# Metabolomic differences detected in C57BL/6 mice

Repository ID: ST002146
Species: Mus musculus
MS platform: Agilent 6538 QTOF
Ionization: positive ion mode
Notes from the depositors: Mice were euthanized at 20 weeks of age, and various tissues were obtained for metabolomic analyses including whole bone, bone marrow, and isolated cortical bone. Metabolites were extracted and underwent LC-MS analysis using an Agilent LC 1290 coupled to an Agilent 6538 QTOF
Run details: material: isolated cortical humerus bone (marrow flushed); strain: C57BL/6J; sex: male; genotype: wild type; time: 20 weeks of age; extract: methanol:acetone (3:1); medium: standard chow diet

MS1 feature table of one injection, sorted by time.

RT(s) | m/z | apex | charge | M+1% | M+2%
123 | 613.948 | 1.2e3 | - | - | -
124 | 913.499 | 4.3e3 | 1 | 44 | -
124 | 930.488 | 3.4e3 | - | - | -
124 | 475.298 | 2.4e3 | - | - | -
124 | 545.962 | 2.4e3 | - | - | -
124 | 630.937 | 2.1e3 | - | - | -
124 | 821.938 | 2.0e3 | - | - | -
124 | 135.118 | 1.7e3 | - | - | -
124 | 231.249 | 1.5e3 | - | - | -
124 | 585.925 | 1.4e3 | - | - | -
125 | 264.132 | 4.4e3 | - | - | -
125 | 366.956 | 3.4e3 | - | - | -
125 | 410.248 | 2.9e3 | - | - | -
125 | 847.827 | 2.3e3 | - | - | -
125 | 732.899 | 2.3e3 | - | - | -
125 | 889.931 | 2.2e3 | - | - | -
125 | 621.885 | 2.1e3 | - | - | -
125 | 783.902 | 1.4e3 | - | - | -
125 | 670.905 | 1.3e3 | - | - | -
127 | 283.172 | 8.5e3 | - | - | -
127 | 473.911 | 5.3e3 | - | - | -
127 | 206.170 | 4.7e3 | - | - | -
127 | 362.897 | 3.8e3 | - | - | -
127 | 562.954 | 3.3e3 | - | - | -
127 | 221.097 | 2.2e3 | - | - | -
127 | 715.910 | 1.8e3 | - | - | -
127 | 868.877 | 1.4e3 | - | - | -
128 | 541.898 | 4.4e3 | - | - | -
128 | 524.911 | 3.5e3 | - | - | -
128 | 250.196 | 3.4e3 | - | - | -
128 | 626.873 | 3.3e3 | - | - | -
128 | 677.877 | 2.9e3 | - | - | -
128 | 694.861 | 2.3e3 | - | - | -
128 | 272.178 | 2.2e3 | - | - | -
128 | 355.974 | 2.0e3 | - | - | -
128 | 176.062 | 1.6e3 | - | - | -
128 | 518.833 | 1.3e3 | - | - | -
130 | 885.571 | 8.0e3 | - | - | -
130 | 192.941 | 6.1e3 | - | - | -
130 | 287.961 | 5.9e3 | - | - | -
130 | 185.958 | 5.8e3 | - | - | -
130 | 430.880 | 2.5e3 | - | - | -
130 | 113.105 | 1.7e3 | - | - | -
130 | 771.478 | 1.6e3 | - | - | -
130 | 653.917 | 1.5e3 | - | - | -
130 | 165.135 | 1.3e3 | - | - | -
131 | 523.262 | 6.9e3 | - | - | -
131 | 609.888 | 4.0e3 | - | - | -
131 | 464.270 | 3.5e3 | - | - | -
131 | 581.354 | 3.0e3 | - | - | -
131 | 917.567 | 2.2e3 | - | - | -
131 | 661.882 | 2.0e3 | - | - | -
132 | 597.302 | 7.2e3 | - | - | -
132 | 991.605 | 6.5e3 | 1 | 57 | 26
132 | 456.918 | 4.7e3 | - | - | -
132 | 219.982 | 3.4e3 | - | - | -
132 | 314.187 | 3.2e3 | - | - | -
132 | 117.098 | 3.2e3 | - | - | -
132 | 285.183 | 3.1e3 | - | - | -
132 | 335.165 | 2.9e3 | - | - | -
132 | 225.029 | 2.7e3 | - | - | -
132 | 195.044 | 2.1e3 | - | - | -
132 | 898.823 | 2.0e3 | - | - | -
132 | 762.847 | 2.0e3 | - | - | -
132 | 468.295 | 1.3e3 | - | - | -
132 | 626.385 | 1.2e3 | - | - | -
134 | 160.132 | 9.2e3 | - | - | -
134 | 116.988 | 7.3e3 | - | - | -
134 | 439.929 | 3.5e3 | - | - | -
134 | 705.573 | 2.8e3 | - | - | -
134 | 508.915 | 2.4e3 | - | - | -
134 | 278.126 | 2.2e3 | - | - | -
134 | 165.009 | 1.8e3 | - | - | -
134 | 440.929 | 1.7e3 | - | - | -
134 | 567.940 | 1.4e3 | - | - | -
134 | 866.900 | 1.2e3 | - | - | -
135 | 453.786 | 4.2e3 | - | - | -
135 | 592.899 | 3.8e3 | - | - | -
135 | 308.157 | 3.4e3 | - | - | -
135 | 660.881 | 3.3e3 | - | - | -
135 | 507.919 | 3.3e3 | - | - | -
135 | 957.527 | 3.1e3 | - | - | -
135 | 361.144 | 2.7e3 | - | - | -
135 | 421.232 | 2.5e3 | - | - | -
135 | 461.913 | 2.3e3 | - | - | -
135 | 257.951 | 2.2e3 | - | - | -
135 | 980.596 | 1.6e3 | - | - | -
136 | 259.086 | 9.0e3 | - | - | -
136 | 354.958 | 6.4e3 | - | - | -
136 | 518.215 | 5.1e3 | - | - | -
136 | 240.963 | 3.7e3 | - | - | -
136 | 287.142 | 3.6e3 | - | - | -
136 | 685.842 | 3.1e3 | - | - | -
136 | 379.188 | 2.7e3 | - | - | -
136 | 234.060 | 2.7e3 | - | - | -
136 | 575.908 | 2.5e3 | - | - | -
136 | 1035.595 | 2.2e3 | - | - | -
136 | 498.316 | 2.2e3 | - | - | -
136 | 642.327 | 2.0e3 | - | - | -
136 | 213.144 | 1.9e3 | - | - | -
136 | 546.888 | 1.8e3 | - | - | -
136 | 410.917 | 1.7e3 | - | - | -
136 | 803.487 | 1.7e3 | - | - | -
136 | 934.883 | 1.4e3 | - | - | -
136 | 1000.808 | 1.3e3 | - | - | -
138 | 432.267 | 9.7e3 | 2 | 48 | -
138 | 641.331 | 4.3e3 | - | - | -
138 | 430.908 | 2.6e3 | - | - | -
138 | 745.864 | 2.5e3 | - | - | -
138 | 511.830 | 2.5e3 | 2 | 71 | -
138 | 252.965 | 2.4e3 | - | - | -
138 | 804.829 | 2.3e3 | - | - | -
138 | 393.930 | 2.2e3 | - | - | -
138 | 422.939 | 2.0e3 | - | - | -
138 | 711.878 | 1.9e3 | - | - | -
138 | 704.908 | 1.9e3 | - | - | -
138 | 796.857 | 1.9e3 | - | - | -
138 | 864.841 | 1.6e3 | - | - | -
138 | 1017.800 | 1.6e3 | - | - | -
138 | 446.276 | 1.4e3 | - | - | -
138 | 925.858 | 1.3e3 | - | - | -
139 | 216.140 | 4.2e3 | - | - | -
139 | 247.108 | 3.9e3 | - | - | -
139 | 456.926 | 3.9e3 | - | - | -
139 | 363.189 | 3.1e3 | - | - | -
139 | 677.868 | 3.0e3 | - | - | -
139 | 269.951 | 2.6e3 | - | - | -
139 | 573.815 | 2.3e3 | - | - | -
139 | 728.875 | 2.2e3 | - | - | -
139 | 813.842 | 2.1e3 | - | - | -
139 | 120.983 | 2.1e3 | - | - | -
139 | 881.831 | 1.8e3 | 1 | 85 | -
139 | 966.810 | 1.7e3 | - | - | -
139 | 325.940 | 1.5e3 | - | - | -
140 | 529.302 | 8.8e3 | - | - | -
140 | 396.897 | 6.4e3 | - | - | -
140 | 170.078 | 4.9e3 | - | - | -
140 | 117.101 | 3.5e3 | - | - | -
140 | 200.970 | 2.9e3 | - | - | -
140 | 830.836 | 2.3e3 | - | - | -
140 | 661.873 | 2.0e3 | - | - | -
140 | 492.295 | 1.8e3 | - | - | -
140 | 593.890 | 1.8e3 | - | - | -
140 | 983.806 | 1.7e3 | 1 | 81 | -
140 | 497.315 | 1.7e3 | - | - | -
140 | 254.000 | 1.7e3 | - | - | -
140 | 847.829 | 1.5e3 | - | - | -
142 | 175.952 | 9.1e3 | - | - | -
142 | 345.902 | 7.0e3 | - | - | -
142 | 321.148 | 5.4e3 | - | - | -
142 | 685.833 | 5.0e3 | - | - | -
142 | 702.831 | 4.7e3 | - | - | -
142 | 567.294 | 3.9e3 | - | - | -
142 | 855.793 | 3.1e3 | - | - | -
142 | 200.138 | 2.9e3 | - | - | -
142 | 405.171 | 2.4e3 | - | - | -
142 | 865.838 | 1.6e3 | - | - | -
142 | 1051.785 | 1.4e3 | - | - | -
143 | 260.925 | 9.6e3 | - | - | -
143 | 464.885 | 8.2e3 | - | - | -
143 | 413.891 | 7.0e3 | - | - | -
143 | 566.855 | 6.4e3 | - | - | -
143 | 549.861 | 6.1e3 | - | - | -
143 | 277.917 | 6.0e3 | - | - | -
143 | 634.839 | 5.3e3 | - | - | -
143 | 770.812 | 4.4e3 | - | - | -
143 | 498.868 | 3.7e3 | - | - | -
143 | 346.148 | 3.5e3 | - | - | -
143 | 923.782 | 3.2e3 | - | - | -
143 | 915.822 | 2.1e3 | 1 | 71 | -
143 | 1059.751 | 2.0e3 | - | - | -
143 | 1127.738 | 2.0e3 | - | - | -
145 | 396.904 | 7.0e3 | - | - | -
145 | 481.879 | 6.4e3 | - | - | -
145 | 617.850 | 6.3e3 | - | - | -
145 | 929.595 | 5.5e3 | 1 | 53 | -
145 | 328.917 | 5.2e3 | - | - | -
145 | 311.923 | 4.4e3 | - | - | -
145 | 838.804 | 4.3e3 | - | - | -
145 | 889.799 | 3.9e3 | - | - | -
145 | 906.788 | 3.3e3 | - | - | -
145 | 194.073 | 3.1e3 | - | - | -
145 | 991.766 | 2.8e3 | - | - | -
145 | 974.783 | 2.7e3 | - | - | -
145 | 490.314 | 2.6e3 | - | - | -
145 | 933.822 | 2.6e3 | - | - | -
145 | 274.121 | 2.5e3 | - | - | -
145 | 729.861 | 2.3e3 | - | - | -
145 | 797.849 | 2.0e3 | - | - | -
145 | 644.886 | 1.9e3 | - | - | -
145 | 950.811 | 1.8e3 | - | - | -
145 | 1263.709 | 1.8e3 | - | - | -
145 | 728.866 | 1.6e3 | - | - | -
145 | 848.841 | 1.6e3 | - | - | -
145 | 1161.736 | 1.6e3 | - | - | -
145 | 1195.722 | 1.5e3 | - | - | -
145 | 1212.725 | 1.4e3 | - | - | -
145 | 563.878 | 1.2e3 | - | - | -
146 | 532.877 | 7.0e3 | - | - | -
146 | 139.100 | 5.1e3 | - | - | -
